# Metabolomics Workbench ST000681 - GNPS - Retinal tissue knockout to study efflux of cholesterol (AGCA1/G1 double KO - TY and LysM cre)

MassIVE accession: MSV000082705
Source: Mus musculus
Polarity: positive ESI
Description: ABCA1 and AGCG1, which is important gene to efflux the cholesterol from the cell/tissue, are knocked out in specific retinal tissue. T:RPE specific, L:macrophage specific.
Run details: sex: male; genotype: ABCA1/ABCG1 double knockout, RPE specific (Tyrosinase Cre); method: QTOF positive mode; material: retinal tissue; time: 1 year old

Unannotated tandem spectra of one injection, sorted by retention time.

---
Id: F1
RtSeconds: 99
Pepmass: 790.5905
mass: [790.592, 746.564, 600.468, 547.332, 591.359, 415.254, 133.085, 177.111]
i: [100, 95, 33, 16, 12, 7, 5, 5]

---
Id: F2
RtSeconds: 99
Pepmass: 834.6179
mass: [790.590, 834.615, 746.562, 600.468, 591.360, 547.334, 635.380, 133.085]
i: [100, 69, 51, 15, 13, 8, 5, 4]

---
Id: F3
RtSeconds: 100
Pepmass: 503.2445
mass: [499.195, 314.340, 457.152, 431.209, 503.240, 59.061, 250.984]
i: [100, 45, 38, 26, 18, 13, 6]

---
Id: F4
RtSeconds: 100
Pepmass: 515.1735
mass: [510.357, 184.073, 515.170, 499.201, 492.345]
i: [100, 83, 18, 9, 5]

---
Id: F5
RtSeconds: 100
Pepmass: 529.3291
mass: [522.357, 184.072, 510.355, 529.329, 515.178, 504.352, 59.062, 473.130]
i: [100, 49, 26, 10, 9, 7, 5, 4]

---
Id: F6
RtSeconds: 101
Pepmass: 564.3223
mass: [556.442, 371.228, 522.357, 539.415, 564.323, 177.111, 133.085]
i: [100, 35, 12, 8, 5, 4, 4]

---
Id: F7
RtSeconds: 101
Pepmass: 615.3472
mass: [615.341, 556.446, 591.346, 557.294, 279.159, 371.230, 59.062, 574.313, 423.222, 522.358, 564.323, 421.198, 205.082, 574.397, 591.437, 539.416, 149.025, 591.211, 271.135, 413.199, 556.281]
i: [100, 76, 69, 33, 21, 17, 17, 11, 11, 10, 6, 6, 6, 6, 5, 4, 4, 4, 4, 3, 3]

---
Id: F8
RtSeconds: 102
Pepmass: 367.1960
mass: [149.023, 367.194, 88.113, 89.115, 338.223, 303.144, 303.233, 233.152, 303.163, 338.281, 279.152, 293.197, 209.073]
i: [100, 99, 68, 27, 25, 13, 11, 10, 8, 8, 6, 5, 5]

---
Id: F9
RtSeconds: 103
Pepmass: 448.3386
mass: [429.319, 424.361, 407.337, 239.147, 435.165, 229.003, 429.236]
i: [100, 18, 12, 11, 11, 5, 5]

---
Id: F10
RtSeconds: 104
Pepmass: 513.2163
mass: [327.200, 492.344, 457.151, 495.389, 513.210, 328.203, 184.072, 133.086, 473.345, 177.112, 496.395, 185.077, 186.079, 250.983, 473.262, 429.317, 433.272, 89.060, 283.175]
i: [100, 93, 49, 29, 28, 20, 20, 19, 15, 12, 12, 9, 7, 6, 6, 6, 5, 5, 5]

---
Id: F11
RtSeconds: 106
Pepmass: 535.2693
mass: [532.338, 535.271, 473.260, 435.170, 59.062, 327.292, 229.002, 146.981, 477.220]
i: [100, 48, 46, 32, 24, 18, 9, 8, 8]

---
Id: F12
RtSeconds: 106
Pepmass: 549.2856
mass: [549.287, 532.336, 535.272, 59.062, 538.353, 184.073, 473.264, 435.171, 477.219, 327.291, 490.247, 437.199, 259.016, 491.240]
i: [100, 48, 31, 27, 22, 18, 14, 13, 5, 4, 4, 3, 2, 2]

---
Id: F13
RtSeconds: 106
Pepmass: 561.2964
mass: [549.285, 532.339, 535.274, 538.349, 473.263, 435.169, 561.300, 184.072, 437.191]
i: [100, 27, 19, 14, 8, 8, 5, 5, 4]

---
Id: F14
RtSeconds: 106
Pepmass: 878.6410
mass: [614.485, 415.254, 878.641, 549.290, 133.085, 177.112]
i: [100, 30, 14, 4, 4, 4]

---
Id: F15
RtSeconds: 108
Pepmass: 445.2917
mass: [445.288, 322.272, 366.264, 251.048, 366.186, 363.290, 282.285, 317.206, 195.121, 279.090, 59.064, 363.192, 319.225, 366.332, 319.121, 363.251, 305.255, 283.260, 300.292, 322.194, 299.190, 285.324, 285.225, 349.225, 264.274, 366.234, 363.230, 319.164, 151.094, 366.138, 363.273, 349.264, 348.311, 282.271, 149.021, 300.195]
i: [100, 31, 25, 11, 10, 10, 9, 8, 8, 7, 6, 6, 6, 5, 5, 5, 5, 4, 4, 4, 4, 4, 3, 3, 3, 3, 3, 2, 2, 2, 2, 2, 2, 2, 2, 2]

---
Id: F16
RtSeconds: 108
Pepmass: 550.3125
mass: [480.337, 445.293, 59.063, 339.289, 445.222, 119.085, 533.291, 184.073, 491.240, 322.275, 435.171, 462.297, 237.164, 363.301, 366.255, 282.279, 60.064, 133.064, 228.999, 366.282]
i: [100, 53, 35, 24, 19, 18, 18, 14, 13, 13, 12, 8, 7, 5, 5, 5, 5, 4, 4, 4]

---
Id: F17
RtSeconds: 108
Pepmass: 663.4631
mass: [550.293, 663.466, 480.346, 445.298, 480.308, 533.293, 339.288, 184.073, 491.238, 435.171, 322.277, 237.166]
i: [100, 86, 26, 23, 13, 12, 10, 7, 6, 5, 5, 5]

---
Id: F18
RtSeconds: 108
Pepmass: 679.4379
mass: [679.441, 663.465, 550.293, 445.293, 480.346, 480.314]
i: [100, 80, 43, 8, 6, 6]

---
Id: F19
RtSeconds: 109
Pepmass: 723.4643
mass: [679.439, 723.468, 663.467, 550.298]
i: [100, 82, 36, 15]

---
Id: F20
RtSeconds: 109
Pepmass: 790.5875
mass: [746.565, 790.590, 547.335, 723.464, 591.357, 679.444, 133.085, 177.112]
i: [100, 72, 17, 11, 7, 5, 5, 4]

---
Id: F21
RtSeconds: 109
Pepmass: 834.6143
mass: [790.594, 746.564, 834.614, 591.363, 547.334, 723.465]
i: [100, 76, 24, 12, 11, 7]

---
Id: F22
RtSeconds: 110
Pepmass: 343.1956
mass: [151.095, 343.195, 319.286, 336.311, 235.163, 220.126, 302.148, 205.098]
i: [100, 43, 39, 20, 11, 10, 6, 4]

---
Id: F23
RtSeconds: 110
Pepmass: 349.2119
mass: [349.209, 343.194, 151.095, 319.284, 336.314, 235.168, 302.145, 343.343, 236.149, 220.123, 163.072, 235.147, 336.298, 343.292, 205.102, 343.135]
i: [100, 97, 59, 51, 17, 14, 14, 10, 8, 7, 6, 5, 5, 4, 4, 4]

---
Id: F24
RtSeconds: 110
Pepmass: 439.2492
mass: [349.211, 343.193, 439.250, 319.283, 135.080, 151.094, 336.320, 263.128, 133.065, 343.268, 235.167, 161.133, 207.100, 119.084, 221.131, 159.114, 361.209, 349.264, 235.142, 301.142, 145.100, 336.210, 236.154, 220.115, 59.062]
i: [100, 73, 71, 34, 27, 22, 17, 14, 14, 12, 11, 10, 9, 7, 7, 6, 6, 6, 5, 5, 5, 5, 5, 4, 4]

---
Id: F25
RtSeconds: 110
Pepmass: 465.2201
mass: [349.210, 439.252, 235.144, 343.193, 331.145, 319.279, 336.313, 220.125, 237.161, 135.079, 207.099, 439.322, 263.125, 197.072, 119.084, 305.170, 225.069, 302.137, 349.269, 299.113, 131.085, 439.291, 133.064, 151.096, 361.206, 161.131, 405.295, 159.117, 223.148, 281.102, 439.203, 422.369, 236.149, 59.062, 213.048, 301.150]
i: [100, 97, 76, 66, 53, 30, 26, 24, 23, 16, 16, 16, 14, 14, 12, 10, 9, 9, 8, 8, 8, 7, 7, 7, 7, 7, 6, 6, 6, 6, 6, 6, 6, 5, 5, 5]

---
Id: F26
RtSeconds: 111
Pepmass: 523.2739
mass: [184.073, 510.355, 492.342, 523.273, 327.288, 125.000, 59.063]
i: [100, 56, 25, 9, 9, 8, 5]

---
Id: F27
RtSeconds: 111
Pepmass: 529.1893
mass: [510.352, 184.072, 492.345, 523.273, 529.186, 473.125, 523.353, 327.289]
i: [100, 70, 36, 32, 27, 18, 16, 9]

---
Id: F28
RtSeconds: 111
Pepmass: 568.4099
mass: [510.354, 184.073, 568.407, 492.345]
i: [100, 14, 11, 7]

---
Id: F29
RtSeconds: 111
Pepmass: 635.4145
mass: [635.412, 619.439, 570.454, 371.227, 578.345, 578.438, 512.353]
i: [100, 71, 42, 9, 5, 3, 3]

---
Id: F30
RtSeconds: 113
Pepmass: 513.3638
mass: [492.346, 513.365, 457.152, 184.073, 433.272, 186.077]
i: [100, 57, 36, 8, 7, 4]

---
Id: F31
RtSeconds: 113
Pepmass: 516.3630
mass: [492.345, 513.363, 457.151, 516.365, 513.216, 457.289, 184.071, 186.078, 495.347, 185.076, 433.276]
i: [100, 90, 75, 62, 20, 14, 9, 7, 7, 6, 6]

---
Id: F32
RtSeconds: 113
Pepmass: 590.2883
mass: [575.414, 548.313, 489.240, 526.436, 575.316, 532.339]
i: [100, 82, 14, 9, 8, 4]

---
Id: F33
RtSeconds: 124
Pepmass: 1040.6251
mass: [510.355, 1040.625, 526.431, 327.201, 553.256, 509.187]
i: [100, 23, 20, 6, 6, 6]

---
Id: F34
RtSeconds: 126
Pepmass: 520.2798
mass: [377.093, 321.030, 433.155, 489.220, 503.256, 147.020, 506.244, 447.194, 165.030, 313.118, 335.178, 241.061]
i: [100, 55, 54, 52, 22, 11, 8, 7, 5, 5, 4, 4]

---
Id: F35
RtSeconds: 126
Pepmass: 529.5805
mass: [377.090, 433.157, 489.217, 503.258, 321.032, 447.196, 313.123, 506.246, 335.178]
i: [100, 64, 54, 48, 44, 26, 15, 10, 6]

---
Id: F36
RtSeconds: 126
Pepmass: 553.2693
mass: [531.277, 119.085, 263.129, 397.200, 512.202, 133.064, 456.138, 411.181, 548.303, 455.134, 307.117]
i: [100, 42, 41, 15, 12, 12, 12, 9, 5, 4, 4]

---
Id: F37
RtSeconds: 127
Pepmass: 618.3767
mass: [618.380, 88.113, 589.330, 531.274, 599.311, 616.419, 596.298, 219.174]
i: [100, 22, 20, 3, 2, 1, 1, 1]

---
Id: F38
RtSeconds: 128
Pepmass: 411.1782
mass: [377.326, 195.122, 394.356, 403.287, 397.202, 133.064, 311.238, 411.184, 263.127, 397.308, 269.228, 293.228, 380.289, 288.235, 177.106, 133.096, 131.081, 403.245, 197.132, 171.118]
i: [100, 63, 59, 58, 48, 44, 19, 18, 9, 8, 7, 7, 7, 6, 6, 5, 4, 4, 4, 4]

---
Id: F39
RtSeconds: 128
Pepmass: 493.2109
mass: [433.154, 239.149, 438.380, 421.353, 377.091, 335.175, 321.026, 279.114, 223.050, 271.206, 425.264, 133.085, 215.142, 177.112, 195.121]
i: [100, 96, 86, 54, 34, 25, 17, 14, 10, 10, 8, 8, 6, 6, 5]

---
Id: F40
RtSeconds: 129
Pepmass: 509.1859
mass: [433.154, 509.186, 438.375, 377.091, 239.148, 335.173, 421.355, 321.029, 223.051, 279.115, 271.205, 453.125, 215.143, 492.225, 425.267, 241.062, 243.177]
i: [100, 63, 62, 37, 30, 28, 27, 24, 21, 17, 13, 11, 10, 7, 6, 6, 4]
